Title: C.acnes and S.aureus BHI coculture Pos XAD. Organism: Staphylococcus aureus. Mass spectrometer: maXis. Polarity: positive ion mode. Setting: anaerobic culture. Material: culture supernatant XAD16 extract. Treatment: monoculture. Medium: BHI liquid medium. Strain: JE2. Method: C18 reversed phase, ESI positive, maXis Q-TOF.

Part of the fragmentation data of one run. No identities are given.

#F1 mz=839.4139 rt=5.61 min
120.0839:3%; 155.0823:10%; 183.1501:6%; 197.1295:4%; 212.1029:3%; 215.1392:5%; 226.1170:5%; 229.1547:10%; 230.1149:5%; 243.1383:3%; 244.1290:6%; 245.1152:26%; 247.1265:8%; 256.1266:8%; 284.1241:100%; 285.1263:15%; 300.1544:3%; 342.1824:4%; 344.1803:5%; 360.2059:5%; 369.2109:31%; 370.2150:5%; 397.2064:73%; 398.2140:14%; 399.2161:4%; 455.2687:4%; 468.2819:7%; 480.2093:9%; 496.2741:24%; 497.2852:7%; 583.3235:11%; 593.3017:5%; 643.3282:48%; 644.3312:16%; 645.3271:5%; 827.4174:4%

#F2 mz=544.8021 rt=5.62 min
116.0712:5%; 120.0817:4%; 147.0771:14%; 155.0849:4%; 159.0941:5%; 169.1342:27%; 197.1291:14%; 201.1251:3%; 207.1108:5%; 211.1475:11%; 215.1378:6%; 217.1425:4%; 227.1016:11%; 229.1545:14%; 241.0820:5%; 244.1295:100%; 245.1303:19%; 268.1959:5%; 296.1970:10%; 297.1967:4%; 310.2109:7%; 318.1815:3%; 338.1309:9%; 381.2877:4%; 409.2090:12%; 409.2780:5%; 410.2213:4%; 410.2850:4%; 437.2003:17%; 438.2054:7%; 440.2509:5%; 506.3345:7%; 508.2813:4%; 536.2703:12%; 537.2678:4%; 542.2476:11%

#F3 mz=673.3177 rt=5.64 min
120.0828:2%; 147.0759:18%; 183.1494:3%; 205.0944:2%; 226.1181:2%; 227.1027:9%; 229.1530:6%; 230.1183:3%; 233.1281:3%; 244.1292:100%; 245.1311:15%; 261.1240:2%; 267.1336:23%; 268.1340:2%; 270.1202:2%; 341.1806:3%

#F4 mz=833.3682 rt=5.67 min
136.0776:10%; 185.0925:11%; 197.1295:2%; 215.1351:3%; 225.1232:6%; 229.1545:5%; 230.1121:2%; 242.1130:4%; 244.1297:2%; 260.1238:100%; 261.1265:14%; 262.1250:2%; 312.1575:3%; 326.2079:5%; 340.1500:37%; 341.1548:5%; 383.1913:18%; 384.1911:3%; 411.1871:51%; 412.1869:10%; 423.1853:8%; 546.2564:4%; 560.3033:3%; 574.2508:9%; 575.2563:3%

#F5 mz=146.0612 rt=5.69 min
117.0590:92%; 118.0665:100%; 119.0710:17%; 144.0479:3%

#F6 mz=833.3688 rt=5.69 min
136.0777:9%; 157.0936:3%; 163.0695:5%; 185.0931:10%; 187.1068:3%; 197.1287:5%; 199.1078:4%; 207.1102:3%; 215.1390:10%; 217.1290:4%; 225.1214:5%; 229.1560:11%; 230.1106:6%; 244.1279:7%; 245.1078:4%; 260.1244:100%; 261.1264:11%; 263.1386:3%; 315.1721:3%; 326.2072:12%; 327.2123:3%; 340.1497:39%; 341.1531:6%; 342.1650:3%; 344.1831:4%; 360.1913:8%; 383.1914:18%; 384.1954:5%; 396.1832:3%; 411.1868:45%; 412.1863:9%; 423.1858:6%; 546.2585:6%; 572.2982:3%; 574.2529:8%; 583.3288:5%

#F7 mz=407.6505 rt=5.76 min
107.0522:10%; 116.0710:10%; 120.0837:7%; 136.0768:16%; 141.0658:10%; 148.0756:14%; 185.0897:9%; 197.1281:100%; 198.1320:16%; 203.1017:14%; 204.1395:49%; 205.1380:11%; 225.1246:22%; 231.1139:15%; 238.0803:15%; 262.1034:7%; 289.1579:9%; 293.1488:23%; 294.1502:11%; 298.1045:9%; 316.1184:8%; 324.1250:12%; 341.1378:12%; 342.1354:39%; 364.1375:44%; 374.1027:7%; 396.1079:9%; 398.6547:16%; 399.1503:7%; 406.1316:18%; 407.6511:37%

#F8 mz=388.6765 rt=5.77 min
106.0516:4%; 119.0510:4%; 129.0667:4%; 136.0770:75%; 137.0805:5%; 141.0671:4%; 159.0767:9%; 185.0919:11%; 187.0720:6%; 197.1288:100%; 198.1301:8%; 203.1029:96%; 204.1066:9%; 207.1143:4%; 225.1233:45%; 226.1264:5%; 229.1180:6%; 233.1296:2%; 300.1577:3%; 312.1536:5%; 340.1494:51%; 341.1521:8%; 366.1667:3%; 383.1904:6%

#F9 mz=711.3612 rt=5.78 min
120.0819:4%; 195.1124:7%; 209.0936:6%; 212.1026:5%; 212.1405:12%; 217.0827:7%; 226.1185:10%; 229.1552:20%; 244.1279:6%; 268.1630:6%; 278.1488:11%; 294.1821:6%; 295.1770:6%; 296.1607:9%; 314.1363:6%; 323.1712:25%; 331.1611:27%; 332.1627:5%; 391.2336:8%; 395.2296:6%; 410.2052:5%; 411.1880:6%; 419.2278:7%; 428.2137:100%; 429.2171:23%; 430.2237:5%; 440.2483:9%; 526.2685:9%; 575.2866:7%; 599.3187:12%; 600.3250:8%; 617.3292:9%; 673.3376:19%; 674.3397:11%; 698.3863:21%; 699.3968:6%

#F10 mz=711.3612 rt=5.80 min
120.0826:5%; 195.1141:9%; 209.0930:4%; 212.1015:6%; 212.1402:10%; 226.1203:8%; 229.1546:29%; 234.1087:4%; 259.0930:6%; 268.1654:4%; 278.1496:8%; 294.1806:5%; 296.1600:5%; 314.1371:5%; 323.1696:17%; 331.1603:25%; 332.1614:6%; 391.2335:9%; 395.2293:6%; 411.1894:6%; 419.2260:8%; 428.2128:100%; 429.2153:21%; 430.2181:5%; 440.2498:9%; 526.2728:9%; 534.2238:5%; 575.2850:6%; 599.3180:13%; 600.3258:5%; 617.3306:8%; 673.3376:18%; 674.3379:8%; 698.3887:16%; 699.3920:8%; 709.3181:12%

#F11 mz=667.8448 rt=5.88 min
120.0838:4%; 147.0766:5%; 183.1503:4%; 195.1110:4%; 197.1328:2%; 199.1094:4%; 203.1039:3%; 209.0909:4%; 229.1525:8%; 244.1284:51%; 245.1317:10%; 252.1328:3%; 268.1648:5%; 278.1478:6%; 296.1573:4%; 297.1662:3%; 322.1758:3%; 341.1812:100%; 342.1853:15%; 343.1894:4%; 367.2300:2%; 383.2333:4%; 391.2327:6%; 395.2235:4%; 419.2270:6%; 488.2494:5%; 488.2861:3%; 489.2619:3%; 526.2697:4%; 576.2851:2%; 599.3124:9%; 617.3154:4%; 622.0301:5%; 645.3458:3%; 665.3228:9%; 666.3268:4%

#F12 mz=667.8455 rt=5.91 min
120.0835:4%; 147.0801:8%; 166.0869:3%; 181.0999:3%; 195.1153:3%; 209.0940:7%; 215.1394:5%; 227.1026:5%; 229.1525:13%; 230.1140:5%; 230.1667:3%; 244.1299:56%; 245.1302:9%; 247.1321:3%; 268.1674:4%; 278.1501:8%; 286.1755:3%; 294.1783:5%; 296.1613:6%; 323.1725:3%; 324.1576:4%; 325.1537:3%; 326.2033:3%; 341.1823:100%; 342.1814:13%; 367.2306:3%; 383.2297:4%; 391.2335:6%; 395.2255:5%; 419.2331:6%; 488.2452:5%; 526.2635:8%; 599.3174:12%; 617.3279:5%; 622.0245:6%; 665.3284:9%

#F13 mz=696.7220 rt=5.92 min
148.0586:5%; 155.0840:5%; 183.1472:6%; 195.1107:6%; 199.1068:5%; 201.1221:15%; 203.1057:5%; 212.1005:5%; 215.1419:5%; 217.1195:30%; 227.1055:5%; 229.1157:5%; 229.1539:20%; 230.1139:8%; 244.1245:6%; 245.1126:100%; 246.1155:11%; 261.1541:5%; 267.1330:17%; 314.1781:5%; 318.1649:9%; 342.1818:16%; 355.1612:5%; 380.2177:8%; 381.2213:5%; 427.2679:5%; 455.2741:13%; 472.2948:7%; 473.2849:8%; 481.2628:9%; 486.2688:6%; 537.3077:5%; 583.3250:23%; 584.3220:6%; 622.0263:7%; 638.3490:8%

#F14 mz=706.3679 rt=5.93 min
136.0781:5%; 155.0817:3%; 183.1498:5%; 185.1644:2%; 213.0862:7%; 217.1327:4%; 229.1552:3%; 230.1133:100%; 231.1167:8%; 245.1246:4%; 252.1332:4%; 294.1442:2%; 312.1554:9%; 313.1562:2%; 337.2220:18%; 338.2265:4%; 365.2176:23%; 366.2208:4%; 383.2288:25%; 384.2364:4%; 399.2060:3%; 411.2222:34%; 412.2242:10%; 574.2869:7%; 575.2887:3%; 581.3399:2%; 594.3245:14%; 595.3257:6%; 609.3381:12%; 610.3424:5%

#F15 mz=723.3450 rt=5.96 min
146.0818:8%; 167.0836:4%; 183.1477:3%; 184.1133:3%; 211.1448:3%; 212.1036:20%; 229.1548:100%; 230.1142:3%; 230.1579:12%; 261.1115:5%; 280.2035:5%; 289.1017:18%; 290.1057:3%; 309.1415:3%; 314.1416:4%; 326.1670:3%; 330.2032:3%; 343.2012:4%; 360.1392:17%; 361.1388:4%; 379.1960:3%; 423.2214:4%; 439.2898:7%; 440.2481:27%; 441.2477:7%; 442.2482:3%; 516.2110:5%; 526.2089:4%; 534.2168:17%; 535.2276:5%; 605.2505:3%; 619.3065:4%; 647.2971:9%; 719.3576:5%; 720.3639:7%; 721.3613:4%

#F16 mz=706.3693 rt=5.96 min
136.0743:5%; 183.1478:10%; 213.0865:9%; 215.1398:8%; 229.1551:12%; 230.1142:100%; 231.1157:12%; 244.1298:7%; 245.1125:15%; 252.1343:8%; 263.1396:6%; 286.1720:4%; 294.1464:6%; 312.1570:11%; 337.2227:16%; 338.2284:7%; 360.1933:5%; 365.2192:25%; 366.2216:8%; 383.2269:22%; 384.2302:4%; 399.1966:8%; 400.2041:4%; 408.1895:4%; 411.1812:6%; 411.2245:31%; 412.2261:5%; 437.2036:4%; 574.2860:13%; 594.3239:15%; 595.3268:8%; 609.3415:17%; 610.3326:7%; 622.0334:5%; 644.0154:5%; 704.3717:7%

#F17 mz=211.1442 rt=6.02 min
98.0625:16%; 114.0883:4%; 125.1091:5%; 136.1130:6%; 137.0728:6%; 138.1301:10%; 143.0857:4%; 144.0522:4%; 144.0845:14%; 149.0691:4%; 151.0540:4%; 151.0835:8%; 152.0883:4%; 154.0764:15%; 167.0741:24%; 167.1235:4%; 168.0818:100%; 169.0784:10%; 170.0644:6%; 170.0832:9%; 172.9602:4%; 183.0881:5%; 183.1492:12%; 184.0747:6%; 184.0970:5%; 185.0718:4%; 185.1099:7%; 195.0908:41%; 196.0745:12%; 198.0854:10%; 211.1410:10%

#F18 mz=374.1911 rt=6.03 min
116.0729:31%; 120.0823:11%; 124.1146:16%; 128.1093:8%; 136.0578:6%; 136.0790:32%; 167.1180:19%; 168.1286:5%; 169.0961:5%; 170.0571:5%; 175.0859:6%; 181.1324:15%; 183.0880:6%; 186.0917:9%; 197.1315:9%; 209.1311:24%; 211.1462:15%; 213.1240:100%; 214.1272:7%; 225.1033:8%; 227.1039:15%; 229.1435:11%; 231.1120:19%; 233.1273:11%; 234.1304:8%; 239.1682:5%; 243.0362:9%; 243.0726:11%; 244.1230:6%; 244.1664:7%; 245.0914:6%; 261.1263:12%; 279.1339:6%; 311.1188:6%; 326.2086:15%; 327.2136:7%

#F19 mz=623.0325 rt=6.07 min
229.1518:4%; 269.9357:4%; 289.9425:6%; 290.9267:4%; 291.9415:4%; 329.9610:4%; 331.9523:11%; 333.9480:5%; 351.9597:8%; 353.9583:6%; 373.9648:3%; 391.9741:3%; 393.9701:24%; 395.9665:4%; 413.9741:11%; 415.9720:11%; 455.9882:18%; 457.9822:7%; 475.9928:25%; 477.9894:36%; 478.9895:5%; 540.0070:100%; 541.0070:13%; 558.0158:31%; 559.0215:6%; 623.0324:97%

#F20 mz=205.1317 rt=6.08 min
115.0542:5%; 116.9881:5%; 118.0589:6%; 118.9528:4%; 137.0725:5%; 142.0517:6%; 144.0798:6%; 160.9590:5%; 170.0842:9%; 176.0505:5%; 187.0544:6%; 188.0409:13%; 189.0462:5%; 203.0645:100%

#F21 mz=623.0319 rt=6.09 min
125.9929:4%; 229.1532:4%; 269.9361:3%; 289.9432:4%; 290.9246:4%; 291.9415:4%; 331.9520:9%; 333.9487:5%; 351.9588:7%; 353.9559:4%; 393.9717:18%; 413.9754:11%; 415.9697:12%; 416.9625:4%; 455.9870:21%; 457.9832:7%; 475.9931:18%; 477.9887:34%; 478.9873:4%; 540.0060:89%; 541.0071:11%; 558.0156:32%; 559.0217:5%; 623.0316:100%

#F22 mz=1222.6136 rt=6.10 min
204.0846:4%; 213.1232:3%; 217.1155:3%; 227.1002:3%; 229.1559:8%; 244.1361:3%; 245.1160:5%; 274.0872:3%; 344.1878:5%; 373.1721:3%; 383.2304:19%; 384.2287:8%; 399.2025:3%; 409.2104:2%; 411.2273:5%; 440.2527:11%; 441.2511:3%; 537.3121:3%; 575.3023:3%; 583.3334:4%; 584.3257:4%; 593.3005:3%; 627.3488:16%; 628.3528:13%; 629.3586:3%; 653.3165:3%; 670.3373:4%; 685.3905:5%; 759.3030:2%; 769.3425:4%; 770.3390:3%; 790.4232:2%; 812.3790:3%; 827.4179:6%; 852.4902:3%; 1222.6193:100%

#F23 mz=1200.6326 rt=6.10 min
217.1336:4%; 229.1565:12%; 230.1559:3%; 245.1169:3%; 274.0968:2%; 286.1733:4%; 344.1798:2%; 383.2279:100%; 384.2302:20%; 385.2339:3%; 399.2020:9%; 400.2021:2%; 408.1922:3%; 411.2248:17%; 412.2229:4%; 546.3017:2%; 574.2892:17%; 575.2830:5%; 627.3506:55%; 628.3531:17%; 629.3577:4%; 671.3409:3%; 790.4152:13%; 791.4182:6%; 818.4124:5%

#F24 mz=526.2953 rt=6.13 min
98.0958:7%; 120.0836:14%; 148.0583:6%; 155.0820:8%; 167.1176:5%; 170.0622:5%; 181.0954:5%; 195.1129:10%; 196.1142:4%; 197.1269:6%; 197.1652:20%; 209.0914:9%; 217.1353:7%; 225.1587:22%; 227.1002:6%; 229.1563:14%; 245.1143:100%; 246.1211:11%; 247.1160:5%; 266.1117:4%; 314.1890:5%; 322.2120:5%; 342.1806:31%; 343.1817:12%; 358.2101:4%; 359.2099:6%; 396.1922:4%; 410.1689:9%; 427.2679:16%; 441.1662:4%; 455.2623:24%; 456.2605:5%; 472.2963:9%; 473.2890:5%; 486.2710:7%; 523.2513:9%

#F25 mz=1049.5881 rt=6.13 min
199.1104:5%; 204.0886:12%; 215.1409:7%; 229.1566:7%; 230.1171:9%; 245.1149:100%; 246.1145:8%; 256.0739:5%; 274.0930:21%; 292.1052:6%; 340.1594:5%; 342.1862:5%; 344.1753:9%; 345.1797:7%; 360.1884:5%; 373.1697:17%; 441.2467:4%; 455.2735:10%; 472.2817:13%; 473.2903:5%; 486.2699:4%; 547.3167:4%; 566.3362:5%; 574.2576:7%; 583.3219:54%; 584.3271:12%; 585.3361:4%; 679.3986:5%; 682.3768:7%; 685.3912:6%; 807.4797:28%; 808.4794:14%; 827.4302:65%; 828.4297:28%; 829.4426:8%; 927.5051:4%

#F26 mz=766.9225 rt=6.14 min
169.1342:19%; 197.1281:6%; 199.1088:6%; 227.1026:32%; 229.1181:7%; 229.1583:7%; 244.1287:6%; 245.1190:5%; 247.1299:6%; 268.2007:9%; 292.1287:5%; 296.1970:7%; 310.1392:14%; 342.1790:9%; 344.1814:100%; 345.1826:20%; 381.2113:31%; 382.2134:7%; 395.2627:5%; 409.2078:81%; 410.2104:15%; 455.2661:17%; 472.2932:6%; 480.2804:22%; 481.2803:6%; 486.2699:5%; 508.2758:96%; 509.2786:30%; 555.3301:7%; 579.3482:6%; 583.3240:65%; 584.3254:23%; 585.3278:5%; 607.3472:35%; 608.3496:11%; 682.3906:8%

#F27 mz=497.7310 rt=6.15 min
116.0727:100%; 120.0852:43%; 133.0627:15%; 136.0778:66%; 146.0956:10%; 185.0543:23%; 201.1189:9%; 211.1488:9%; 224.1384:9%; 227.0732:9%; 229.1564:57%; 230.0733:11%; 231.0578:9%; 231.1108:10%; 233.1290:58%; 234.1374:9%; 244.0945:39%; 248.0853:41%; 260.0865:13%; 261.1255:17%; 261.1565:10%; 279.1306:20%; 313.1090:19%; 319.0986:9%; 331.1282:14%; 341.1115:9%; 341.1845:13%; 342.0945:10%; 346.1403:14%; 359.1198:42%; 360.1159:9%; 399.3273:10%; 456.1736:12%; 460.1767:12%; 461.1707:11%; 478.1936:26%

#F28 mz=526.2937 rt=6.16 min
120.0824:16%; 126.0547:12%; 129.1050:17%; 136.0764:11%; 152.0681:15%; 171.1144:21%; 195.1159:18%; 197.1271:11%; 197.1673:31%; 205.0942:14%; 209.0980:17%; 215.1441:14%; 221.0902:10%; 225.1594:39%; 229.1528:25%; 245.1137:100%; 246.1199:23%; 267.1066:17%; 272.1642:15%; 314.1878:11%; 323.1539:10%; 342.1805:61%; 343.1858:13%; 383.1860:15%; 407.1712:10%; 410.1696:83%; 410.2256:10%; 411.1611:13%; 425.2075:12%; 455.2566:24%; 456.2614:18%; 472.2859:17%; 486.2675:14%; 495.8448:11%; 523.2502:74%; 524.2585:48%

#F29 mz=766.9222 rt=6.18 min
120.0833:9%; 169.1335:23%; 199.1067:9%; 215.1415:7%; 217.1281:7%; 227.1045:38%; 228.1066:7%; 229.1188:8%; 229.1558:18%; 244.1307:19%; 245.1116:9%; 268.2026:12%; 292.1314:8%; 296.1964:8%; 310.1403:17%; 342.1768:13%; 344.1812:100%; 345.1858:15%; 381.2155:36%; 382.2133:7%; 395.2619:7%; 409.2062:88%; 410.2135:12%; 455.2701:18%; 472.2899:8%; 480.2834:31%; 481.2790:10%; 508.2778:97%; 509.2788:30%; 555.3282:9%; 583.3241:57%; 584.3229:31%; 585.3271:8%; 607.3475:37%; 608.3424:8%; 682.3891:10%

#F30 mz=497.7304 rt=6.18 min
98.0624:16%; 116.0713:100%; 120.0853:27%; 126.0570:16%; 136.0773:81%; 169.1359:13%; 183.1477:12%; 185.0551:14%; 211.1444:15%; 216.0982:12%; 229.1532:33%; 231.0645:18%; 233.1287:58%; 234.1325:11%; 244.0926:28%; 248.0890:31%; 260.0948:18%; 261.1251:22%; 261.1543:12%; 262.1113:20%; 276.1291:12%; 279.1382:23%; 341.1095:13%; 346.1450:12%; 359.1180:40%; 383.1887:15%; 389.2187:12%; 391.1616:17%; 392.1726:12%; 399.3271:19%; 427.1870:11%; 456.1727:31%; 461.1667:18%; 462.1683:11%; 478.1906:22%; 489.1584:12%

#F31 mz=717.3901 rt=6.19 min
169.1331:8%; 197.1280:3%; 229.1566:5%; 244.1276:4%; 245.1132:100%; 246.1162:12%; 268.2010:3%; 292.1287:4%; 296.1976:6%; 310.1396:10%; 342.1799:10%; 355.1589:3%; 356.1452:3%; 373.1726:3%; 381.2126:20%; 382.2190:4%; 409.2079:42%; 410.2093:7%; 427.2689:4%; 455.2639:12%; 456.2681:4%; 472.2933:5%; 473.2888:3%; 480.2774:13%; 481.2800:3%; 486.2722:4%; 508.2756:43%; 509.2799:10%; 510.2798:3%; 555.3326:5%; 583.3212:42%; 584.3271:15%; 585.3313:3%; 607.3450:15%; 608.3506:4%; 682.3883:5%

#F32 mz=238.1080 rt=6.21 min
103.0571:19%; 107.0517:6%; 110.0775:4%; 119.0815:5%; 120.0821:100%; 121.0858:15%; 129.0647:4%; 133.0870:3%; 146.0992:5%; 163.0524:4%; 166.0844:4%; 178.0699:4%; 192.0098:4%; 192.1046:7%

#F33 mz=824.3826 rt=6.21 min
212.1045:21%; 213.0910:5%; 217.0812:8%; 229.1548:100%; 230.1570:7%; 244.1324:4%; 274.0911:6%; 275.1002:8%; 284.1258:5%; 288.1175:11%; 292.0980:4%; 314.1492:6%; 343.1939:6%; 358.1439:5%; 376.1505:9%; 383.2253:6%; 419.1919:5%; 440.2486:52%; 441.2507:13%; 445.1721:5%; 473.1659:18%; 474.1720:4%; 491.1764:57%; 492.1829:14%; 493.1850:4%; 498.1980:5%; 516.2050:5%; 534.2162:20%; 535.2187:10%; 553.3342:5%; 562.2145:31%; 563.2177:11%; 619.3072:4%; 629.2982:4%; 647.3024:14%; 648.3145:6%

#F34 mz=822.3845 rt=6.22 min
212.1040:18%; 213.0864:4%; 217.0829:14%; 229.1548:100%; 230.1584:12%; 247.1059:4%; 274.0909:11%; 275.1010:5%; 284.1277:6%; 288.1205:11%; 292.1026:9%; 314.1547:5%; 343.1982:5%; 358.1471:5%; 376.1522:9%; 383.2249:6%; 419.1973:4%; 427.1619:6%; 440.2499:60%; 441.2525:12%; 445.1692:4%; 473.1660:15%; 474.1689:4%; 487.1871:7%; 491.1757:54%; 492.1849:12%; 516.2119:7%; 534.2169:24%; 535.2257:9%; 544.2104:5%; 553.3452:4%; 562.2154:40%; 563.2156:10%; 619.3061:4%; 647.3030:18%; 648.3093:5%

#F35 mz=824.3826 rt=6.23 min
212.1038:21%; 213.0872:5%; 217.0826:10%; 229.1545:100%; 230.1575:12%; 244.1289:5%; 245.1164:5%; 247.1073:6%; 274.0918:11%; 275.0977:8%; 288.1183:7%; 292.0997:4%; 332.1553:5%; 343.1957:5%; 358.1364:5%; 376.1507:9%; 383.2306:4%; 419.1924:5%; 427.1649:6%; 440.2511:57%; 441.2516:13%; 442.2556:4%; 445.1651:5%; 473.1663:20%; 474.1709:4%; 491.1762:63%; 492.1758:14%; 498.1945:4%; 516.2064:8%; 534.2179:29%; 535.2209:7%; 562.2126:36%; 563.2137:11%; 619.3087:4%; 647.3005:15%; 648.3071:5%

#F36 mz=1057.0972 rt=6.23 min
120.0851:4%; 195.1150:3%; 229.1553:8%; 245.1141:100%; 246.1157:14%; 254.1506:5%; 274.0905:7%; 308.1877:3%; 342.1795:6%; 344.1802:3%; 355.1589:4%; 356.1408:3%; 358.1107:3%; 373.1756:9%; 440.2444:3%; 455.2628:7%; 561.3454:3%; 568.2415:3%; 583.3250:31%; 584.3289:11%; 585.3371:3%; 636.3031:3%; 638.3597:6%; 639.3542:4%; 662.3842:2%; 679.2009:3%; 682.3914:5%; 827.4321:38%; 828.4222:13%; 829.4315:4%; 891.4872:5%; 892.4835:3%; 893.4911:3%; 927.4992:3%; 1032.6062:5%; 1049.9935:3%

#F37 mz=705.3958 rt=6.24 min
120.0848:9%; 136.0761:5%; 185.0936:5%; 213.0867:4%; 217.1326:4%; 226.1576:22%; 227.1075:5%; 229.1560:34%; 230.1107:15%; 242.0781:6%; 244.1302:17%; 245.1136:100%; 246.1174:6%; 254.1481:6%; 255.1508:5%; 260.0841:8%; 331.1642:5%; 332.1608:5%; 340.1463:5%; 342.1831:8%; 373.1631:5%; 409.2316:6%; 411.1847:5%; 427.2664:7%; 428.2073:4%; 440.2492:12%; 455.2645:7%; 472.2890:9%; 486.2796:5%; 534.2230:7%; 555.3322:4%; 583.3243:23%; 584.3299:6%; 621.3299:4%; 638.3599:5%; 644.0220:12%

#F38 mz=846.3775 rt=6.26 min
211.1445:15%; 212.1028:14%; 215.1385:24%; 216.0988:18%; 217.0827:22%; 229.1570:18%; 230.1110:22%; 234.1085:100%; 244.1261:19%; 245.1136:55%; 247.1139:35%; 296.1274:18%; 324.1553:14%; 326.2041:16%; 347.1890:24%; 360.1828:15%; 368.0816:18%; 437.2415:15%; 440.2479:18%; 454.1906:31%; 473.2721:30%; 576.1524:15%; 594.1793:22%; 595.2663:28%; 596.2879:16%; 601.2581:22%; 653.3156:23%; 654.3219:16%; 670.3391:95%; 671.3404:51%; 672.3467:14%; 675.2415:14%; 693.2509:42%; 757.3744:30%; 758.3763:14%; 807.3366:14%

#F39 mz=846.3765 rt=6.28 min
211.1436:13%; 212.1081:13%; 216.0984:35%; 217.0822:28%; 227.1041:25%; 229.1538:32%; 230.1127:36%; 234.1085:85%; 235.1103:14%; 244.1298:14%; 245.1123:55%; 347.1932:26%; 368.0946:13%; 411.1837:15%; 420.2087:20%; 427.2585:13%; 452.1799:31%; 453.1880:21%; 454.2094:22%; 473.2715:20%; 478.1936:24%; 573.2904:23%; 576.1645:22%; 583.3189:16%; 595.2713:51%; 653.3157:13%; 670.3391:100%; 671.3446:58%; 672.3442:13%; 675.2295:18%; 693.2460:45%; 694.2600:19%; 708.3563:27%; 709.3759:14%; 757.3796:29%; 843.4521:15%

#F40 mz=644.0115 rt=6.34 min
136.0782:14%; 155.0829:15%; 155.1184:9%; 167.0829:43%; 183.1485:15%; 195.0760:100%; 196.0806:16%; 197.1304:17%; 203.1043:12%; 215.1338:21%; 217.1111:9%; 229.0953:12%; 229.1538:45%; 230.1173:13%; 244.1358:20%; 245.0887:10%; 256.1614:12%; 262.1020:76%; 281.1507:18%; 283.1293:9%; 284.1223:11%; 289.1302:14%; 302.1407:11%; 319.1259:10%; 339.1640:12%; 353.1574:13%; 372.1565:9%; 381.1549:23%; 382.1634:14%; 396.1868:9%; 496.1690:10%; 640.2819:16%; 641.2272:48%; 641.2831:10%; 642.2241:19%; 644.0161:31%
